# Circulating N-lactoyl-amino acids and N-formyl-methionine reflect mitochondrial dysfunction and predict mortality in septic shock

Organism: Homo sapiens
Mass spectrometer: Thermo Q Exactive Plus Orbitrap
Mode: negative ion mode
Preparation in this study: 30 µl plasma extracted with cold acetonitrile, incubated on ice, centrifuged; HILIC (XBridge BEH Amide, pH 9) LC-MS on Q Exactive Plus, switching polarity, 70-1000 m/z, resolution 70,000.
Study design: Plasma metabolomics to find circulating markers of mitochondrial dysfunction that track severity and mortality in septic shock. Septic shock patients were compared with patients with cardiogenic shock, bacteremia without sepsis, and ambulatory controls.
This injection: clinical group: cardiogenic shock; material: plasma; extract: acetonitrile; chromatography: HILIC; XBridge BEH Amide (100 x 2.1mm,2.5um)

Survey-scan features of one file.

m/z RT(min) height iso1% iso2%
271.228 3.74 4.6e4 - -
235.042 3.74 4.6e4 - -
154.062 3.74 4.5e4 - -
170.046 3.74 4.4e4 - -
199.098 3.74 4.1e4 - -
132.030 3.74 3.7e4 - -
165.042 3.74 3.5e4 - -
283.265 3.76 4.4e5 20 -
158.046 3.76 4.1e5 - -
195.034 3.76 3.9e5 - -
253.083 3.76 3.6e5 - -
281.249 3.76 2.8e5 22 -
180.034 3.76 2.3e5 - -
233.045 3.76 1.3e5 - -
155.046 3.76 1.1e5 - -
111.045 3.76 1.0e5 - -
171.103 3.76 9.6e4 - -
395.128 3.76 8.4e4 - -
297.244 3.76 8.1e4 - -
141.056 3.76 8.0e4 - -
234.081 3.76 7.8e4 - -
284.991 3.76 7.2e4 - -
182.950 3.76 7.0e4 - -
253.218 3.76 6.3e4 - -
253.145 3.76 6.3e4 - -
159.103 3.76 5.5e4 - -
175.061 3.76 4.2e4 - -
201.077 3.76 4.1e4 - -
100.004 3.78 5.3e5 - -
330.919 3.78 4.2e5 - -
128.047 3.78 2.9e5 - -
209.013 3.78 2.1e5 - -
230.997 3.78 1.9e5 - -
305.055 3.78 1.9e5 - -
332.916 3.78 1.7e5 - -
509.240 3.78 1.3e5 - -
262.014 3.78 1.2e5 - -
243.160 3.78 9.8e4 - -
329.923 3.78 9.6e4 - -
267.035 3.78 8.8e4 - -
